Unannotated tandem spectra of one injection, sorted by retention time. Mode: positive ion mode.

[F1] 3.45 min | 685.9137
# m/z (Th);height
685.9055;1.000
678.3914;0.076
677.4033;0.084
525.2775;0.077
481.2591;0.060
437.2403;0.071
349.1834;0.062
265.1632;0.059
177.1138;0.077
133.0856;0.132

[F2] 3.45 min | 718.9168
# m/z (Th);height
718.9086;1.000
716.9380;0.431
716.4380;0.545
710.9033;0.198
708.4288;0.127
707.9248;0.122
393.2093;0.132
343.0987;0.257
243.1217;0.124
177.1126;0.143

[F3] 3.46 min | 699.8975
# m/z (Th);height
697.9009;0.432
697.3997;0.815
696.8986;1.000
696.3658;0.089
689.3920;0.127
688.8895;0.223
688.3878;0.147
525.2883;0.119
481.2611;0.119
133.0865;0.133

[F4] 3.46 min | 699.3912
# m/z (Th);height
697.4002;0.309
696.8965;0.339
689.3956;0.263
688.8917;0.552
688.3849;1.000
481.2617;0.169
327.1974;0.191
217.1037;0.165
177.1119;0.359
133.0843;0.426

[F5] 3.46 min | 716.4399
# m/z (Th);height
716.4371;1.000
708.4222;0.168
695.2646;0.163
569.2979;0.240
525.2831;0.230
438.2361;0.179
393.2076;0.199
305.1541;0.199
181.0473;0.475
133.0841;0.505

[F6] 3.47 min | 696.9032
# m/z (Th);height
696.8995;1.000
694.9234;0.212
694.4221;0.500
688.8859;0.110
688.3884;0.069
686.4099;0.068
685.9109;0.088
393.2069;0.038
349.1904;0.046
133.0845;0.080

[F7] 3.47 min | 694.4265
# m/z (Th);height
694.4211;1.000
688.3895;0.178
686.4080;0.158
685.9026;0.210
569.3168;0.164
525.2887;0.174
481.2605;0.151
437.2376;0.244
393.2087;0.143
133.0850;0.240

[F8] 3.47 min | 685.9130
# m/z (Th);height
685.9090;1.000
677.8972;0.114
677.4005;0.154
373.1780;0.093
331.1790;0.088
261.1539;0.122
204.1215;0.090
181.0474;0.093
134.0933;0.082
133.0864;0.316

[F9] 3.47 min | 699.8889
# m/z (Th);height
699.8895;1.000
697.9024;0.349
697.4010;0.684
696.9000;0.828
696.3732;0.148
689.3956;0.099
688.8853;0.140
688.3871;0.147
481.2603;0.171
133.0876;0.123

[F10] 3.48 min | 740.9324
# m/z (Th);height
740.9271;1.000
738.9493;0.458
738.4512;0.576
732.9086;0.116
732.4031;0.164
525.2986;0.116
481.2602;0.137
393.2098;0.111
221.1333;0.108
133.0849;0.200

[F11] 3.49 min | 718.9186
# m/z (Th);height
718.9127;1.000
716.9359;0.402
716.4346;0.595
710.9008;0.060
710.3972;0.099
708.4290;0.078
707.9229;0.120
393.2126;0.056
177.1126;0.074
133.0844;0.083

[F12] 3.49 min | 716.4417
# m/z (Th);height
716.4354;1.000
710.9069;0.090
710.4041;0.166
708.4196;0.135
707.9205;0.196
481.2617;0.130
437.2347;0.119
375.1956;0.102
177.1130;0.091
133.0853;0.198

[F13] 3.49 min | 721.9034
# m/z (Th);height
721.8958;1.000
719.9161;0.293
719.4158;0.664
718.9133;0.725
718.3801;0.130
710.9058;0.139
569.3094;0.097
525.2863;0.065
481.2637;0.070
393.2094;0.070

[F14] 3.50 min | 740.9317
# m/z (Th);height
740.9254;1.000
738.9512;0.360
738.4466;0.559
732.4106;0.075
730.4342;0.048
729.9315;0.052
437.2290;0.048
393.2112;0.045
177.1093;0.083
133.0854;0.087

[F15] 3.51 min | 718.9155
# m/z (Th);height
718.9135;1.000
716.9366;0.371
716.4334;0.954
710.4036;0.154
708.4264;0.180
569.3087;0.124
525.2866;0.156
343.1012;0.130
181.0466;0.192
133.0852;0.313

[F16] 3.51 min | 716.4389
# m/z (Th);height
716.4316;1.000
708.9158;0.109
708.4208;0.128
707.9250;0.388
525.2884;0.125
437.2318;0.148
343.1021;0.208
261.1245;0.161
181.0479;0.300
133.0832;0.169

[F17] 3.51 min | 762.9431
# m/z (Th);height
762.9329;1.000
760.9623;0.302
760.4593;0.571
754.9264;0.127
505.2539;0.114
481.2525;0.136
419.2194;0.123
375.2063;0.114
305.1579;0.107
133.0837;0.302

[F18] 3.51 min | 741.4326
# m/z (Th);height
741.4238;1.000
739.4509;0.420
738.9487;0.450
738.4468;0.977
730.4323;0.121
729.9286;0.153
525.2817;0.136
481.2618;0.145
437.2323;0.121
133.0860;0.236

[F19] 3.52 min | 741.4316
# m/z (Th);height
741.4261;1.000
739.4478;0.221
739.2297;0.118
738.9528;0.645
738.4473;0.489
732.9185;0.144
729.9330;0.194
525.2833;0.117
437.2354;0.170
133.0856;0.311

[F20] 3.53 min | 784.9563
# m/z (Th);height
784.9481;1.000
782.9780;0.442
782.4686;0.448
525.2874;0.097
482.2676;0.092
481.2630;0.097
431.1362;0.092
415.2560;0.099
191.0687;0.094
133.0856;0.154

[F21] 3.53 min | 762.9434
# m/z (Th);height
762.9327;1.000
760.9625;0.821
760.4588;0.713
754.9092;0.124
754.4254;0.211
751.9453;0.143
525.2886;0.159
481.2628;0.092
177.1099;0.141
133.0847;0.229

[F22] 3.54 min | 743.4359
# m/z (Th);height
743.4283;1.000
741.9323;0.133
741.4232;0.396
740.9249;0.520
740.2232;0.074
739.4320;0.082
733.4289;0.070
525.2839;0.074
371.2304;0.076
133.0855;0.133

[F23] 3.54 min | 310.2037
# m/z (Th);height
310.1997;1.000
251.1277;0.272
228.0868;0.076
183.0304;0.080
177.1249;0.096
147.0609;0.083
133.0951;0.100
131.0828;0.083
121.0998;0.176
111.0416;0.083

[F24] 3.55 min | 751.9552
# m/z (Th);height
751.9492;1.000
750.3998;0.119
744.4393;0.150
613.3428;0.128
437.2475;0.183
419.2380;0.135
371.2282;0.104
177.1111;0.294
133.0849;0.177
119.0870;0.125

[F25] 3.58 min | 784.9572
# m/z (Th);height
784.9501;1.000
782.9771;0.895
782.4736;0.735
777.4336;0.097
773.9495;0.099
569.3153;0.116
525.2879;0.124
331.1735;0.112
177.1096;0.124
133.0840;0.284

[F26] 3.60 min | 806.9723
# m/z (Th);height
805.2953;0.129
804.9876;0.597
804.4847;1.000
799.4786;0.101
437.2424;0.116
393.2200;0.116
331.1986;0.104
287.1484;0.122
177.1067;0.147
133.0844;0.349

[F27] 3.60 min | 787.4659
# m/z (Th);height
787.4567;1.000
785.9507;0.239
785.4485;0.299
784.9456;0.622
776.4545;0.139
367.1342;0.159
366.1838;0.135
366.1360;0.139
365.1332;0.215
133.0848;0.251

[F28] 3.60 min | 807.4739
# m/z (Th);height
807.4659;1.000
805.4852;0.535
804.9924;0.717
804.4894;0.739
525.2849;0.207
481.2514;0.196
419.2233;0.153
393.2069;0.171
261.1282;0.164
133.0857;0.532

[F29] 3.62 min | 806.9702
# m/z (Th);height
806.9606;1.000
804.9832;0.368
804.4871;0.447
393.2070;0.193
375.2067;0.154
247.1331;0.184
243.1175;0.162
201.1101;0.175
177.1104;0.136
133.0837;0.518

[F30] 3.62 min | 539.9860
# m/z (Th);height
539.9806;1.000
538.3131;0.307
532.6356;0.179
525.6499;0.282
459.2766;0.232
371.2260;0.175
327.1950;0.182
221.1325;0.239
177.1095;0.250
133.0845;0.507

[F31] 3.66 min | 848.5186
# m/z (Th);height
848.5122;1.000
840.5027;0.218
688.3828;0.120
569.9924;0.132
545.7907;0.120
357.2112;0.137
341.1590;0.115
273.1424;0.141
177.1081;0.124
133.0844;0.150

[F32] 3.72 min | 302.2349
# m/z (Th);height
302.2311;1.000
286.2807;0.084
269.1887;0.101
267.1961;0.074
244.1626;0.115
243.1588;0.320
196.0976;0.081
146.0668;0.084
141.0904;0.071
137.0964;0.067

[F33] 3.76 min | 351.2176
# m/z (Th);height
351.2133;1.000
349.1960;0.256
349.1589;0.050
293.1878;0.037
259.1081;0.032
250.1650;0.036
211.1300;0.069
153.0906;0.033
105.0689;0.031
103.0755;0.047

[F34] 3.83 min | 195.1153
# m/z (Th);height
195.1142;1.000
170.9744;0.072
169.9810;0.077
150.1340;0.064
139.0512;0.128
137.0344;0.064
135.1133;0.162
123.0443;0.125
105.0306;0.136
95.9997;0.066

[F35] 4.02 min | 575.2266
# m/z (Th);height
358.0745;0.101
339.1095;0.143
338.1023;0.209
337.1036;1.000
335.1818;0.109
261.1097;0.341
255.0814;0.097
225.1418;0.120
222.2603;0.105
123.0751;0.097

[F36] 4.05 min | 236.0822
# m/z (Th);height
236.0799;1.000
229.0732;0.052
217.1057;0.054
214.0807;0.077
181.0349;0.048
163.0743;0.973
163.0273;0.063
155.0677;0.062
141.0218;0.084
105.0321;0.183

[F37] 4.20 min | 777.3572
# m/z (Th);height
777.3497;1.000
756.2623;0.080
704.4106;0.080
533.0736;0.078
401.2326;0.080
318.2660;0.098
216.1379;0.086
199.1644;0.144
155.0803;0.101
123.0795;0.078

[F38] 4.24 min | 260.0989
# m/z (Th);height
260.0984;1.000
251.1182;0.357
223.1356;0.375
217.0889;0.464
214.0822;0.464
188.1641;0.393
167.1382;0.411
142.9955;0.393
139.0175;0.446
110.1031;0.446

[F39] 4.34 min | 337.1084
# m/z (Th);height
335.2155;0.658
335.1797;1.000
300.0521;0.579
264.1077;0.605
259.1252;0.632
237.1068;0.632
156.0754;0.605
125.0925;0.553
113.0598;0.579
110.0716;0.684

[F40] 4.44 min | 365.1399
# m/z (Th);height
365.1349;1.000
363.2071;0.083
317.2182;0.066
249.1155;0.069
219.1239;0.069
205.0826;0.083
199.1275;0.063
183.1097;0.063
120.0872;0.063
105.0676;0.071

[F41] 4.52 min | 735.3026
# m/z (Th);height
735.2961;1.000
571.8068;0.096
496.8814;0.096
324.2000;0.096
287.1623;0.089
177.0526;0.135
159.0896;0.089
127.0078;0.096
120.0850;0.092
95.0398;0.089

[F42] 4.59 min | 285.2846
# m/z (Th);height
285.2861;1.000
283.2778;0.082
249.1344;0.096
247.1144;0.082
240.2313;0.486
233.1259;0.096
163.1464;0.078
113.0580;0.082
106.0853;0.145
101.0674;0.089

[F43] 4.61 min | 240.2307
# m/z (Th);height
240.2305;1.000
200.1332;0.029
185.1304;0.028
183.1727;0.083
164.0800;0.029
163.0729;0.211
154.1189;0.028
113.0622;0.025
106.0349;0.031
105.0319;0.072

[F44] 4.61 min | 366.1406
# m/z (Th);height
366.1371;1.000
320.3101;0.434
262.2133;0.623
193.1219;0.378
193.0888;0.415
187.1349;0.434
171.0447;0.434
155.1127;0.453
149.1006;0.396
125.0950;0.378

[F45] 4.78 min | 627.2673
# m/z (Th);height
627.2656;1.000
565.3641;0.070
540.5314;0.070
457.7363;0.073
323.3878;0.073
289.2009;0.067
261.1342;0.067
168.1086;0.085
147.0898;0.065
126.1020;0.065

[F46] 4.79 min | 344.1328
# m/z (Th);height
344.1295;1.000
311.2245;0.078
291.0782;0.076
273.0596;0.063
251.0781;0.122
241.2400;0.055
227.1991;0.260
164.0773;0.057
163.0724;0.361
155.0685;0.199

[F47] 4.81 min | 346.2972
# m/z (Th);height
346.2926;1.000
344.2984;0.061
344.1304;0.354
322.1144;0.064
240.2369;0.043
228.2039;0.070
227.1995;0.862
163.0694;0.072
111.0334;0.041
105.0319;0.069

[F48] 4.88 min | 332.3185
# m/z (Th);height
332.3154;1.000
270.2713;0.100
249.0779;0.062
241.1718;0.062
176.9944;0.096
149.0583;0.306
116.9919;0.057
111.0788;0.062
105.0320;0.087
98.9826;0.078

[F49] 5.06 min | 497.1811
# m/z (Th);height
497.1755;1.000
495.2601;0.108
445.2916;0.098
262.1187;0.078
257.1755;0.078
252.1626;0.101
239.8122;0.091
145.0979;0.088
135.0796;0.084
102.0693;0.078

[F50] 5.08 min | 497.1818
# m/z (Th);height
497.1763;1.000
337.1145;0.094
316.1816;0.106
267.1563;0.098
261.1053;0.150
234.1501;0.110
167.1050;0.102
139.9875;0.106
111.0817;0.089
109.0647;0.094

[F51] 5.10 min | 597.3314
# m/z (Th);height
597.3236;1.000
595.3470;0.195
422.2493;0.091
389.2508;0.094
357.2287;0.105
351.2463;0.091
283.0097;0.091
175.1157;0.094
125.0950;0.084
93.0692;0.084

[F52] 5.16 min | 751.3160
# m/z (Th);height
748.6440;0.063
439.1966;0.076
438.1953;0.233
437.1922;1.000
415.2132;0.107
337.2263;0.085
337.1013;0.083
335.2158;0.094
168.1010;0.061
119.0841;0.091

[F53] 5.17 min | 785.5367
# m/z (Th);height
438.1981;0.028
437.1898;0.033
373.3295;0.044
372.3287;0.237
371.3252;0.795
270.2687;0.031
269.2657;0.167
268.2626;1.000
211.2054;0.035
125.0571;0.023

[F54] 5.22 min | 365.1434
# m/z (Th);height
363.2080;1.000
305.2197;0.408
303.1012;0.429
275.2077;0.531
248.2155;0.429
243.0951;0.469
169.0327;0.469
165.0883;0.408
159.0946;0.490
123.0486;0.429

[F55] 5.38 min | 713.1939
# m/z (Th);height
418.0806;0.124
417.0829;0.279
400.0762;0.376
399.0748;1.000
337.1052;0.097
267.0542;0.135
215.0243;0.107
179.0009;0.193
160.9921;0.217
149.0555;0.266

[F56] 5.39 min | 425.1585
# m/z (Th);height
425.1560;1.000
414.9323;0.095
389.2610;0.095
311.2070;0.084
273.0093;0.103
249.1596;0.099
149.0561;0.099
145.0859;0.077
143.9435;0.081
93.0674;0.077

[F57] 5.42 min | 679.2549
# m/z (Th);height
677.3068;0.123
663.4442;0.103
526.1242;0.099
380.2912;0.111
366.1407;0.221
365.1349;1.000
338.1053;0.225
337.1048;0.486
334.0940;0.107
163.1070;0.103

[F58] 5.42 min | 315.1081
# m/z (Th);height
150.0607;0.131
149.0592;1.000
106.0353;0.038
105.0327;0.297

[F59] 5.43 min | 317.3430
# m/z (Th);height
311.9147;0.027
280.2407;0.027
235.1031;0.027
193.0776;0.025
151.0668;0.040
150.0635;0.108
149.0588;1.000
128.1148;0.027
121.0996;0.027
105.0321;0.183

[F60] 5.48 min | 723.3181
# m/z (Th);height
720.4363;0.085
646.3069;0.083
645.3115;0.091
409.2020;0.147
381.2234;0.088
339.2599;0.141
339.1112;0.088
338.1072;0.168
337.1028;1.000
91.0536;0.075

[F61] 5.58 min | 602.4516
# m/z (Th);height
602.4484;1.000
600.3474;0.092
586.4239;0.139
585.4202;0.438
569.3303;0.103
399.2377;0.171
259.2246;0.101
227.1263;0.092
216.2046;0.101
133.0867;0.103

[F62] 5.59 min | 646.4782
# m/z (Th);height
646.4708;1.000
630.4497;0.099
629.4447;0.279
432.0583;0.093
415.2368;0.115
337.1040;0.144
305.2167;0.080
265.1660;0.099
207.1321;0.077
125.0965;0.090

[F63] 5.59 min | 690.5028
# m/z (Th);height
690.4993;1.000
675.4834;0.114
674.4730;0.177
673.4698;0.318
266.1706;0.095
221.1408;0.098
215.1973;0.152
177.1077;0.106
133.0841;0.120
130.0803;0.087

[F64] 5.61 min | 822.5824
# m/z (Th);height
822.5787;1.000
819.5582;0.101
805.5554;0.150
798.4487;0.105
573.3440;0.125
541.8038;0.105
445.9124;0.101
413.2411;0.105
405.4856;0.113
175.0979;0.117

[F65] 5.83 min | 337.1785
# m/z (Th);height
337.1798;1.000
335.2068;0.444
320.2387;0.370
314.0991;0.426
277.3063;0.370
265.2175;0.407
190.1192;0.426
179.0990;0.389
171.1018;0.519
134.1040;0.389

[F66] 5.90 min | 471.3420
# m/z (Th);height
471.3360;0.851
466.3067;0.149
465.8075;0.235
465.3030;0.404
463.8296;0.357
463.3266;0.761
462.8265;1.000
451.3475;0.137
299.7243;0.149
274.1932;0.141

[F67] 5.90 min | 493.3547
# m/z (Th);height
493.3521;0.562
487.8209;0.154
487.3116;0.316
485.8490;0.103
485.3485;0.353
484.8391;1.000
417.2337;0.132
280.1921;0.099
133.0829;0.147
109.0626;0.096

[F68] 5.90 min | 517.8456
# m/z (Th);height
517.8430;0.796
515.8674;0.855
515.3652;1.000
509.8317;0.188
509.3300;0.234
507.8502;0.240
507.3506;0.227
506.8553;0.372
245.1339;0.138
177.1153;0.168

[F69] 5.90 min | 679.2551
# m/z (Th);height
677.3326;0.172
451.2773;0.072
367.1352;0.118
366.1387;0.193
365.1337;0.836
338.1057;0.371
337.1865;0.083
337.1040;1.000
277.1674;0.069
209.1111;0.069

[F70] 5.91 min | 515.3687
# m/z (Th);height
513.3303;0.340
509.3263;0.557
507.8508;0.392
507.3543;0.711
506.8476;1.000
341.1945;0.320
327.1353;0.268
325.2859;0.268
254.1528;0.268
179.1205;0.309

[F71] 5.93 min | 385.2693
# m/z (Th);height
385.2659;1.000
327.2257;0.076
197.0976;0.076
196.0934;0.510
188.1044;0.158
177.1125;0.092
144.0795;0.076
138.0875;0.293
133.0851;0.086
101.0574;0.072

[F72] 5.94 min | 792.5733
# m/z (Th);height
792.5681;1.000
775.5395;0.088
605.4390;0.072
418.4794;0.069
321.1468;0.075
181.1377;0.066
177.1066;0.064
165.1268;0.064
133.0874;0.069
107.0887;0.072

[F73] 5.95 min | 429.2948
# m/z (Th);height
429.2910;1.000
421.2699;0.058
409.0967;0.054
408.2527;0.058
400.1903;0.054
340.7112;0.061
225.1360;0.056
196.0962;0.128
182.1156;0.168
160.1422;0.054

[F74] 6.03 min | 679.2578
# m/z (Th);height
542.3542;0.088
439.3117;0.105
367.1448;0.160
366.1355;0.221
365.1348;1.000
339.1140;0.143
338.1137;0.146
337.1037;0.564
237.0765;0.088
207.9883;0.085

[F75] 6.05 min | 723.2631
# m/z (Th);height
721.1201;0.039
586.2356;0.038
553.6359;0.032
383.1065;0.122
382.1150;0.286
381.1076;1.000
365.1292;0.047
137.0951;0.034
121.0827;0.034
108.0847;0.035

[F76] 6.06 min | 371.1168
# m/z (Th);height
369.1481;0.148
310.0933;0.139
309.0924;0.133
297.0421;0.105
295.0284;0.198
253.0137;0.154
164.0778;0.204
163.0730;0.793
150.9789;0.117
105.0318;1.000

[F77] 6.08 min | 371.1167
# m/z (Th);height
371.1132;0.619
369.1135;0.078
368.1458;0.125
309.0939;0.117
293.0290;0.069
190.9934;0.078
164.0783;0.193
163.0738;1.000
106.0341;0.102
105.0331;0.487

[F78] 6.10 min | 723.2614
# m/z (Th);height
721.4680;0.031
553.3699;0.031
551.2485;0.031
384.1152;0.035
383.1072;0.164
382.1120;0.285
381.1078;1.000
379.1492;0.059
365.1352;0.034
135.1167;0.030

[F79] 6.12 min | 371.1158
# m/z (Th);height
371.1129;0.570
369.1133;0.137
368.1435;0.094
363.1769;0.094
295.0404;0.170
163.0743;0.910
106.0370;0.159
105.0317;1.000
99.0785;0.162
95.0864;0.094

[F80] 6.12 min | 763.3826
# m/z (Th);height
436.0874;0.068
435.0889;0.073
423.0962;0.040
422.2325;0.186
421.2322;1.000
366.1446;0.051
365.1310;0.114
321.1426;0.057
221.0545;0.040
146.9825;0.069

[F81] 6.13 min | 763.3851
# m/z (Th);height
435.0827;0.099
423.2410;0.120
422.2351;0.290
421.2323;1.000
419.0720;0.095
417.0779;0.086
366.1384;0.081
365.1351;0.198
221.0540;0.100
146.9776;0.065

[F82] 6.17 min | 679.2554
# m/z (Th);height
367.1402;0.090
366.1381;0.268
365.1345;1.000
353.2169;0.065
349.2397;0.068
338.1103;0.163
337.1034;0.431
170.0995;0.070
167.0690;0.065
141.1118;0.065

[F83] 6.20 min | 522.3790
# m/z (Th);height
522.3760;1.000
516.8358;0.200
516.3342;0.200
514.8570;0.247
514.3634;0.771
513.8589;0.406
505.3469;0.335
436.7797;0.253
365.1335;0.171
289.1656;0.188

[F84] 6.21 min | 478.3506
# m/z (Th);height
478.3474;0.812
472.8106;0.198
472.3046;0.392
470.8338;0.261
470.3314;0.566
469.8335;1.000
395.2278;0.102
392.7496;0.099
254.1360;0.107
133.0867;0.204

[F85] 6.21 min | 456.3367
# m/z (Th);height
456.3317;1.000
450.7967;0.266
450.2971;0.406
449.3258;0.106
448.8278;0.171
448.3226;0.571
447.8190;0.639
370.7278;0.154
243.1454;0.112
133.0882;0.171

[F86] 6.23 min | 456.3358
# m/z (Th);height
456.3322;0.796
450.7925;0.405
450.2950;0.720
448.3202;0.936
447.8212;1.000
371.2389;0.179
370.7291;0.147
362.2231;0.208
265.1613;0.154
133.0841;0.269

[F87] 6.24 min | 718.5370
# m/z (Th);height
718.5319;1.000
703.5007;0.044
702.5136;0.088
701.5019;0.225
365.1330;0.034
353.2193;0.060
331.2977;0.034
309.1829;0.040
243.2279;0.042
177.1150;0.050

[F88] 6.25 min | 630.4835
# m/z (Th);height
630.4785;1.000
614.4555;0.157
613.4531;0.425
525.4021;0.058
309.1878;0.058
287.2532;0.096
265.1632;0.096
243.2339;0.058
199.2061;0.049
177.1110;0.092

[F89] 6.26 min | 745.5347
# m/z (Th);height
745.5325;0.123
731.5134;0.153
730.5009;0.144
729.4995;0.221
327.1888;0.083
265.1679;0.117
243.2416;0.092
228.2029;0.209
227.1984;1.000
177.1138;0.123

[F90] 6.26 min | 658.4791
# m/z (Th);height
658.4739;0.997
641.4464;0.163
457.3238;0.083
365.1326;0.093
228.2004;0.138
227.1986;1.000
221.1375;0.154
177.1107;0.156
134.0821;0.082
133.0863;0.176

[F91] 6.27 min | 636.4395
# m/z (Th);height
636.4362;1.000
634.3598;0.128
633.4916;0.202
619.3091;0.118
339.1165;0.113
307.1803;0.133
230.1211;0.118
227.1985;0.656
205.1195;0.118
95.0844;0.108

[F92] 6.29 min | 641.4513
# m/z (Th);height
641.4462;0.105
403.3044;0.028
381.1134;0.043
366.1387;0.134
365.1341;0.531
359.2781;0.038
271.2285;0.037
228.2030;0.111
227.1985;1.000
133.0847;0.029

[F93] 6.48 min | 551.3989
# m/z (Th);height
551.3938;1.000
545.3528;0.114
543.3829;0.258
542.8754;0.399
520.8704;0.081
400.3654;0.090
371.2346;0.087
265.1614;0.087
227.2007;0.093
133.0870;0.111

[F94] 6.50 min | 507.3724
# m/z (Th);height
507.3661;1.000
505.8614;0.204
501.8320;0.185
501.3275;0.347
499.3549;0.545
498.8556;0.504
429.3168;0.230
424.3614;0.115
221.1357;0.131
133.0849;0.206

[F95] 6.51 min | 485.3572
# m/z (Th);height
485.3531;0.706
483.8501;0.185
482.4033;0.355
479.8174;0.291
479.3187;0.351
477.3420;0.928
476.8410;1.000
395.2285;0.181
177.1096;0.211
133.0824;0.174

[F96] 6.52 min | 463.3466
# m/z (Th);height
463.3401;0.755
461.8286;0.183
457.8104;0.188
457.3059;0.409
455.8296;0.264
455.3310;0.654
454.8267;1.000
446.3111;0.240
370.7349;0.219
133.0835;0.264

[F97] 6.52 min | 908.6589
# m/z (Th);height
908.6546;1.000
891.6262;0.113
785.5009;0.063
570.7423;0.055
501.2696;0.055
309.1923;0.110
199.0038;0.063
140.1121;0.055
115.0729;0.065
113.1297;0.055

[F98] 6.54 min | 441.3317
# m/z (Th);height
441.3259;0.541
439.8192;0.164
435.7932;0.432
435.2931;0.619
433.8159;0.153
433.3126;0.616
432.8142;1.000
351.1995;0.166
348.7204;0.147
254.1486;0.155

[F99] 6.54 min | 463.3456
# m/z (Th);height
461.8333;0.272
461.2808;0.173
457.8086;0.187
457.3080;0.484
455.3304;0.290
454.8280;1.000
370.7253;0.191
362.2190;0.191
199.1216;0.163
133.0867;0.219

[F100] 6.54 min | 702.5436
# m/z (Th);height
702.5350;1.000
700.9531;0.082
700.5069;0.092
686.5297;0.106
685.5075;0.212
373.2402;0.075
365.1301;0.113
269.8480;0.086
231.1748;0.079
177.1057;0.106

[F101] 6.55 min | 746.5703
# m/z (Th);height
729.5348;1.000
597.3154;0.469
583.3264;0.469
316.8037;0.653
283.2640;0.490
271.2586;0.551
227.1239;0.510
221.1393;0.469
177.1089;0.469
133.0848;0.837

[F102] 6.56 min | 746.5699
# m/z (Th);height
746.5604;1.000
729.5320;0.102
585.3740;0.055
562.7010;0.051
547.3490;0.057
360.3102;0.051
355.1061;0.059
353.2054;0.051
315.2873;0.055
177.1114;0.078

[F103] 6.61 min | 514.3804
# m/z (Th);height
514.3768;1.000
512.4153;0.765
508.8512;0.335
508.3391;0.269
506.8634;0.137
506.3639;0.224
505.8614;0.375
495.3860;0.346
406.2479;0.132
133.0842;0.153

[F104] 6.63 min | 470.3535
# m/z (Th);height
470.3478;0.611
468.3889;1.000
464.8163;0.231
464.3142;0.320
462.3365;0.365
461.8356;0.685
452.3662;0.240
451.3614;0.773
370.7346;0.289
133.0847;0.240

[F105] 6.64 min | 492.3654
# m/z (Th);height
492.3617;1.000
486.3286;0.194
484.8464;0.161
484.3523;0.692
483.8500;0.797
395.2246;0.269
392.7422;0.275
327.1990;0.164
243.1488;0.152
133.0857;0.257

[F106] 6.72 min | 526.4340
# m/z (Th);height
526.4295;0.772
510.4085;0.202
509.4029;1.000
328.2050;0.156
327.2018;0.555
315.2928;0.103
271.2632;0.061
221.1357;0.070
177.1081;0.181
133.0833;0.126

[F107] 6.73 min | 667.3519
# m/z (Th);height
665.4724;0.345
664.4642;1.000
663.4662;0.829
660.4461;0.157
659.9418;0.094
367.2099;0.091
366.1345;0.154
365.1336;0.729
325.1964;0.487
283.2641;0.140

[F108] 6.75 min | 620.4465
# m/z (Th);height
620.4429;1.000
618.3766;0.076
617.4963;0.112
575.7501;0.109
560.6609;0.076
381.1909;0.092
365.1381;0.079
285.1747;0.082
199.1414;0.072
155.0630;0.085

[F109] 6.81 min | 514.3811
# m/z (Th);height
514.3773;1.000
509.3526;0.082
508.8384;0.129
508.3409;0.201
507.3670;0.088
506.8694;0.099
506.3625;0.281
505.8633;0.695
417.7476;0.088
177.0886;0.102

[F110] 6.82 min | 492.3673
# m/z (Th);height
492.3630;1.000
489.3633;0.183
487.3234;0.146
486.8262;0.250
486.3285;0.383
484.8545;0.287
484.3466;0.846
483.8494;0.822
392.7447;0.154
133.0838;0.245

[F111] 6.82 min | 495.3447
# m/z (Th);height
495.3434;0.968
493.3661;0.367
492.8649;0.636
492.3618;1.000
486.8233;0.374
486.3238;0.713
484.8522;0.391
484.3525;0.587
483.8472;0.587
297.1591;0.178

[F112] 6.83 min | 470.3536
# m/z (Th);height
470.3484;0.613
465.3168;0.060
464.8182;0.231
464.3129;0.330
462.8358;0.120
462.3353;0.692
461.8368;1.000
453.8276;0.079
453.3244;0.069
370.7353;0.160

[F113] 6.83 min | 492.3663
# m/z (Th);height
492.3645;1.000
489.3634;0.125
487.3243;0.121
486.8250;0.327
486.3260;0.306
484.8512;0.263
484.3473;0.520
483.8517;0.388
386.7898;0.117
243.1488;0.117

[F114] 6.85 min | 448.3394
# m/z (Th);height
448.3372;0.383
442.8023;0.212
442.3005;0.593
441.3240;0.103
440.8268;0.103
440.3231;0.479
439.8240;1.000
351.2011;0.122
348.7217;0.181
133.0841;0.123

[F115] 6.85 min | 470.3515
# m/z (Th);height
470.3480;0.378
464.8162;0.196
464.3189;0.233
462.3351;0.328
461.8387;1.000
370.7297;0.196
362.2216;0.189
271.2676;0.152
221.1393;0.145
133.0855;0.209

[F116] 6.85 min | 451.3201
# m/z (Th);height
451.3155;0.568
443.2984;0.266
442.8012;0.642
442.3022;1.000
441.3209;0.258
440.8246;0.306
440.3275;0.472
439.8238;0.646
351.1997;0.266
340.2065;0.299

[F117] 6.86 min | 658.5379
# m/z (Th);height
643.4901;0.208
642.4879;0.615
641.4843;1.000
459.2714;0.315
441.3729;0.200
327.1926;0.292
309.2759;0.338
309.1866;0.277
221.1344;0.323
133.0863;0.277

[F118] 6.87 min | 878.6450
# m/z (Th);height
878.6432;1.000
876.5566;0.070
876.0525;0.090
875.5395;0.129
871.1026;0.067
861.6144;0.118
853.3088;0.081
366.8461;0.067
309.2756;0.120
197.1209;0.090

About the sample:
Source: Homo sapiens
Acquired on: maXis
Material: skin swab
Data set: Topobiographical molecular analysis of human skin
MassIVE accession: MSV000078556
